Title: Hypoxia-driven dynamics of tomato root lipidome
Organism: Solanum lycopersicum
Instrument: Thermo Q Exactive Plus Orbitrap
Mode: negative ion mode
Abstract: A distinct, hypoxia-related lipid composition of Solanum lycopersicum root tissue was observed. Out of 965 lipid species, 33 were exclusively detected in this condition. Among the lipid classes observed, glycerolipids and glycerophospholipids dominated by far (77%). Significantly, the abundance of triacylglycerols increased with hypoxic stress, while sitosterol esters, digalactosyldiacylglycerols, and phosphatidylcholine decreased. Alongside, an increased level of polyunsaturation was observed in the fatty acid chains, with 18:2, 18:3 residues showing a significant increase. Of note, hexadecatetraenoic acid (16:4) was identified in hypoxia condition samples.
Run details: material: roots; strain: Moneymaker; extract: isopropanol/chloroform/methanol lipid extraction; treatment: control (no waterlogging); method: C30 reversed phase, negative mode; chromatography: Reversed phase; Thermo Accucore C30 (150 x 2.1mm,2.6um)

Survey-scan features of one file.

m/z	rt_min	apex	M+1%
173.118	31.71	8.0e4	-
197.081	31.71	6.3e4	-
113.024	31.79	1.7e5	-
583.530	31.85	1.0e5	-
211.097	31.85	6.8e4	-
112.945	31.87	2.6e5	-
112.997	31.87	8.8e4	-
166.050	31.87	6.4e4	-
112.991	31.90	7.7e4	-
611.561	31.90	7.2e4	-
100.932	31.93	5.5e5	-
158.892	32.01	7.8e4	-
207.139	32.04	3.4e5	-
112.980	32.04	3.2e5	-
112.945	32.06	3.1e5	-
555.498	32.12	1.3e5	-
527.467	32.17	1.7e5	-
459.887	32.17	1.5e5	-
483.196	32.20	7.3e4	-
408.172	32.28	6.4e4	-
191.000	32.28	6.1e4	-
112.998	32.31	8.7e4	-
639.593	32.33	7.4e4	-
386.209	32.36	7.9e4	-
100.932	32.39	5.6e5	-
158.892	32.39	9.8e4	-
354.216	32.39	8.7e4	-
407.169	32.41	2.5e5	-
528.875	32.41	8.6e4	40
313.972	32.47	8.6e4	-
528.470	32.47	7.5e4	-
113.023	32.52	3.7e5	-
239.129	32.58	9.2e4	-
132.922	32.69	6.4e5	-
158.892	32.69	8.6e4	-
112.997	32.77	6.8e4	-
158.892	32.79	9.1e4	-
112.980	32.82	3.3e5	-
176.913	32.82	1.3e5	-
100.932	32.85	5.4e5	-
208.142	32.87	6.1e4	-
207.836	32.93	1.8e5	-
112.981	33.01	3.4e5	-
112.998	33.01	9.7e4	-
158.892	33.01	8.8e4	-
139.006	33.04	9.7e4	-
100.932	33.06	4.8e5	-
132.922	33.09	5.8e5	-
163.003	33.12	6.3e4	-
112.944	33.17	2.3e5	-
658.336	33.17	6.4e4	-
103.039	33.23	2.6e5	-
499.436	33.23	1.1e5	-
112.980	33.25	3.4e5	-
132.922	33.31	5.9e5	-
113.023	33.31	3.7e5	-
483.212	33.33	1.8e5	-
113.024	33.44	3.4e5	-
158.892	33.44	1.1e5	-
112.980	33.55	3.5e5	-
656.339	33.58	6.5e4	-
100.932	33.66	5.2e5	-
215.009	33.69	6.9e4	-
113.023	33.71	3.8e5	-
112.998	33.71	9.0e4	-
205.839	33.74	2.1e5	-
152.034	33.74	1.7e5	-
176.913	33.77	1.3e5	-
132.922	33.85	5.5e5	-
158.892	33.85	9.6e4	-
368.962	33.87	7.2e4	-
132.922	33.98	5.7e5	-
100.932	33.98	4.7e5	-
112.946	33.98	2.5e5	-
112.973	34.06	8.2e4	-
137.035	34.06	6.5e4	-
112.945	34.14	3.1e5	-
113.023	34.20	4.2e5	-
132.922	34.28	5.7e5	-
112.980	34.31	3.4e5	-
112.944	34.31	2.5e5	-
112.996	34.36	7.8e4	-
112.972	34.36	7.5e4	-
176.912	34.39	1.5e5	-
112.981	34.41	3.7e5	-
112.946	34.41	3.2e5	-
158.892	34.41	1.2e5	-
100.932	34.44	5.1e5	-
209.833	34.47	6.9e4	-
113.024	34.50	3.0e5	-
413.897	34.55	1.7e5	-
132.922	34.60	5.5e5	-
113.023	34.60	4.0e5	-
112.945	34.66	2.8e5	-
158.892	34.68	1.1e5	-
113.023	34.71	3.5e5	-
176.912	34.71	1.4e5	-
132.922	34.77	5.1e5	-
112.946	34.77	3.2e5	-
112.998	34.79	1.0e5	-
225.897	34.82	6.1e4	-
112.987	34.85	5.5e5	-
113.022	34.96	3.3e5	-
158.892	35.04	1.0e5	-
113.023	35.06	4.0e5	-
112.972	35.14	7.3e4	-
100.932	35.17	4.4e5	-
144.066	35.17	1.7e5	-
112.981	35.25	3.4e5	-
194.082	35.28	3.9e5	-
353.213	35.28	3.0e5	-
138.019	35.50	4.5e5	-
162.019	35.52	1.4e5	-
384.936	35.55	5.0e5	-
100.932	35.55	4.6e5	-
112.980	35.55	3.5e5	-
345.909	35.55	9.3e4	24
127.039	35.63	1.0e5	-
112.981	35.68	3.7e5	-
500.202	35.77	8.9e4	-
113.023	35.85	3.9e5	-
132.922	35.87	4.9e5	-
112.973	35.87	7.5e4	-
113.023	35.93	3.9e5	-
112.981	36.01	3.2e5	-
112.987	36.06	6.4e5	-
112.989	36.06	3.7e5	-
112.991	36.06	1.4e5	-
169.050	36.12	7.2e4	-
112.980	36.17	3.5e5	-
112.945	36.20	3.2e5	-
158.892	36.25	1.1e5	-
132.922	36.28	5.1e5	-
112.998	36.33	7.3e4	-
112.946	36.41	3.0e5	-
112.945	36.58	2.7e5	-
112.981	36.63	3.2e5	-
158.892	36.63	1.0e5	-
159.102	36.63	6.3e4	-
112.946	36.69	3.1e5	-
112.981	36.74	3.6e5	-
132.922	36.77	4.8e5	-
113.023	36.79	3.9e5	-
112.980	36.85	3.8e5	-
132.922	36.90	4.7e5	-
100.932	36.93	4.1e5	-
113.022	36.93	3.2e5	-
112.996	36.93	6.4e4	-
112.945	36.98	3.2e5	-
112.988	37.01	4.8e5	-
112.947	37.04	1.1e5	-
553.205	37.09	1.1e5	-
112.972	37.12	7.8e4	-
112.945	37.14	3.1e5	-
112.998	37.14	7.0e4	-
158.892	37.17	1.1e5	-
497.252	37.20	7.1e4	-
145.086	37.28	1.7e5	-
132.922	37.31	4.6e5	-
176.912	37.31	9.5e4	-
100.932	37.39	4.0e5	-
112.946	37.39	3.2e5	-
138.019	37.42	3.9e5	-
112.997	37.42	8.8e4	-
172.940	37.42	6.3e4	-
309.208	37.47	7.2e4	-
132.922	37.52	5.1e5	-
473.183	37.55	1.6e5	34
414.898	37.55	6.2e4	-
112.945	37.60	3.1e5	-
158.892	37.60	8.8e4	-
552.202	37.71	6.0e5	-
113.023	37.71	4.0e5	-
314.097	37.71	1.1e5	-
250.965	37.71	8.0e4	-
100.932	37.74	4.2e5	-
138.019	37.74	4.1e5	-
158.892	37.74	1.0e5	-
438.210	37.77	2.9e5	-
112.981	37.79	2.8e5	-
112.944	37.93	2.7e5	-
496.189	37.93	8.9e4	-
119.107	37.96	1.3e5	-
132.922	38.04	4.6e5	-
112.946	38.12	3.3e5	-
598.192	38.12	9.7e4	32
112.981	38.14	3.2e5	-
453.226	38.23	7.4e4	-
112.997	38.31	7.4e4	-
112.981	38.33	2.7e5	-
597.189	38.33	2.4e5	-
187.941	38.33	1.4e5	-
249.978	38.36	3.7e5	-
306.919	38.36	6.8e4	-
100.945	38.36	6.5e4	-
234.929	38.39	6.8e5	-
230.931	38.39	6.6e5	-
233.930	38.39	6.6e5	-
238.932	38.39	4.9e5	-
204.940	38.39	4.8e5	-
232.930	38.39	3.9e5	-
202.939	38.39	3.2e5	-
235.931	38.39	3.0e5	-
112.946	38.39	3.0e5	-
198.941	38.39	3.0e5	-
113.925	38.39	2.9e5	-
201.940	38.39	2.7e5	-
452.923	38.39	2.5e5	-
206.942	38.39	1.9e5	-
203.940	38.39	1.8e5	-
200.940	38.39	1.7e5	-
583.137	38.39	1.5e5	23
520.910	38.39	1.1e5	-
303.914	38.39	1.1e5	-
102.955	38.39	8.8e4	-
371.901	38.39	6.5e4	-
264.935	38.42	2.9e5	-
196.946	38.42	1.6e5	-
127.036	38.42	1.6e5	-
400.909	38.42	1.2e5	-
157.011	38.42	8.5e4	-
130.956	38.42	7.8e4	-
178.888	38.42	7.1e4	-
149.936	38.44	4.4e5	-
125.928	38.44	4.0e5	-
157.900	38.44	3.5e5	-
260.916	38.44	3.0e5	-
261.914	38.44	2.8e5	-
195.992	38.44	2.7e5	-
134.920	38.44	1.2e5	-
262.912	38.44	9.8e4	-
329.902	38.44	9.3e4	-
164.947	38.44	8.5e4	-
130.928	38.47	5.0e5	-
101.923	38.47	3.2e5	-
280.899	38.47	2.7e5	-
328.810	38.47	2.6e5	-
176.913	38.47	2.1e5	-
115.916	38.47	2.1e5	-
116.968	38.47	2.0e5	-
226.963	38.47	1.9e5	-
116.922	38.47	1.7e5	-
116.923	38.47	1.2e5	-
173.895	38.47	7.6e4	-
158.923	38.47	6.5e4	-
242.906	38.50	6.7e5	-
417.876	38.50	6.6e5	37
158.977	38.50	4.5e5	-
213.910	38.50	3.4e5	-
146.921	38.50	3.2e5	-
228.854	38.50	3.0e5	-
118.935	38.50	2.8e5	-
102.931	38.50	2.7e5	-
275.896	38.50	1.7e5	-
161.918	38.50	1.7e5	-
115.941	38.50	9.8e4	-
158.968	38.50	9.5e4	-
351.907	38.50	9.3e4	-
158.981	38.50	8.9e4	-
158.909	38.50	8.4e4	-
201.849	38.50	8.2e4	-
132.872	38.50	7.0e4	-
142.979	38.50	6.2e4	-
201.858	38.52	6.6e5	-
333.856	38.52	6.0e5	-
330.857	38.52	5.4e5	11
162.892	38.52	5.3e5	-
187.888	38.52	4.9e5	-
188.887	38.52	4.7e5	-
256.906	38.52	4.7e5	-
184.889	38.52	4.6e5	-
335.856	38.52	4.1e5	-
160.892	38.52	3.7e5	-
159.893	38.52	3.4e5	-
156.894	38.52	3.4e5	-
236.083	38.52	3.0e5	-
189.888	38.52	3.0e5	-
186.887	38.52	3.0e5	-
260.899	38.52	2.7e5	-
235.085	38.52	2.2e5	-
164.895	38.52	2.1e5	-
115.924	38.52	2.1e5	-
158.892	38.52	2.0e5	-
116.924	38.52	1.8e5	-
246.824	38.52	1.8e5	-
115.923	38.52	1.7e5	-
115.880	38.52	1.6e5	-
244.823	38.52	1.6e5	-
243.824	38.52	1.3e5	-
116.887	38.52	1.2e5	-
240.825	38.52	9.9e4	-
260.844	38.52	9.9e4	-
150.889	38.52	9.8e4	-
237.080	38.52	9.1e4	-
229.854	38.52	8.9e4	-
115.914	38.52	8.9e4	-
229.937	38.52	8.7e4	-
161.885	38.52	8.3e4	-
159.884	38.52	7.9e4	-
295.007	38.52	7.9e4	-
107.925	38.52	7.8e4	-
140.899	38.52	7.6e4	-
210.848	38.52	7.5e4	-
245.824	38.52	7.4e4	-
112.998	38.52	7.1e4	-
175.888	38.52	6.0e4	-
289.866	38.52	6.0e4	-
194.878	38.52	5.9e4	-
192.890	38.55	2.5e5	-
161.893	38.55	2.3e5	-
115.961	38.55	2.1e5	-
146.897	38.55	1.2e5	-
193.027	38.55	9.2e4	-
248.826	38.55	8.0e4	-
299.777	38.55	8.0e4	-
242.823	38.55	7.7e4	-
116.933	38.55	6.9e4	-
158.885	38.55	6.6e4	-
143.898	38.55	6.2e4	-
115.915	38.58	2.1e5	-
148.938	38.58	2.0e5	-
194.883	38.58	8.6e4	-
307.881	38.58	7.0e4	-
209.849	38.58	6.2e4	-
191.883	38.58	6.0e4	-
198.864	38.60	2.7e5	-
115.879	38.60	2.1e5	-
116.886	38.60	1.4e5	-
144.865	38.60	1.1e5	-
358.826	38.60	8.9e4	-
300.784	38.60	7.1e4	-
222.031	38.60	7.1e4	-
155.886	38.60	6.8e4	-
217.854	38.63	2.7e5	-
158.892	38.63	1.7e5	-
144.916	38.63	1.2e5	-
390.871	38.63	9.5e4	-
307.905	38.63	9.2e4	-
193.931	38.68	1.3e5	19
144.979	38.68	1.1e5	-
212.849	38.68	8.4e4	-
115.960	38.71	2.2e5	-
362.876	38.73	1.3e5	29
214.859	38.73	1.1e5	-
144.978	38.73	1.0e5	-
245.849	38.73	8.9e4	-
199.883	38.76	6.0e4	-
100.925	38.81	6.1e5	-
234.820	38.81	7.8e4	-
115.916	38.84	1.7e5	-
158.892	38.84	1.4e5	-
144.917	38.84	1.1e5	-
100.925	38.92	5.5e5	-
115.923	38.92	1.7e5	-
115.960	38.92	1.5e5	-
116.924	38.92	1.1e5	-
117.918	39.02	6.8e5	-
112.998	39.05	6.5e4	-
101.940	39.13	1.5e5	-
114.933	39.18	5.8e5	-
206.883	39.18	9.0e4	-
323.885	39.18	7.7e4	-
144.929	39.21	8.1e4	-
144.980	39.21	7.6e4	-
116.969	39.21	6.7e4	-
115.925	39.26	6.3e4	-
204.882	39.26	5.9e4	-
113.023	39.34	1.4e5	-
112.998	39.34	6.5e4	-
203.883	39.34	6.5e4	-
100.925	39.36	4.6e5	-
112.998	39.36	6.2e4	-
115.879	39.42	1.6e5	-
189.008	39.42	1.1e5	-
175.959	39.42	1.1e5	-
148.938	39.44	1.9e5	-
158.892	39.44	8.8e4	-
113.023	39.53	1.0e5	-
117.918	39.55	6.5e5	-
101.932	39.55	6.3e5	-
115.915	39.55	1.5e5	-
188.887	39.55	1.4e5	-
144.917	39.55	1.0e5	-
100.925	39.58	4.5e5	-
117.924	39.58	2.2e5	-
112.980	39.58	6.0e4	-
148.938	39.61	1.9e5	-
189.931	39.61	9.8e4	-
144.928	39.63	9.8e4	-
158.892	39.63	7.0e4	-
112.998	39.76	1.3e5	-
158.892	39.81	6.5e4	-
146.922	39.84	6.7e5	-
130.928	39.84	3.3e5	-
159.065	39.88	3.1e5	-
117.018	39.88	3.0e5	-
201.113	39.88	1.7e5	-
112.998	39.88	1.0e5	-
100.925	39.95	4.5e5	-
193.931	39.98	1.3e5	-
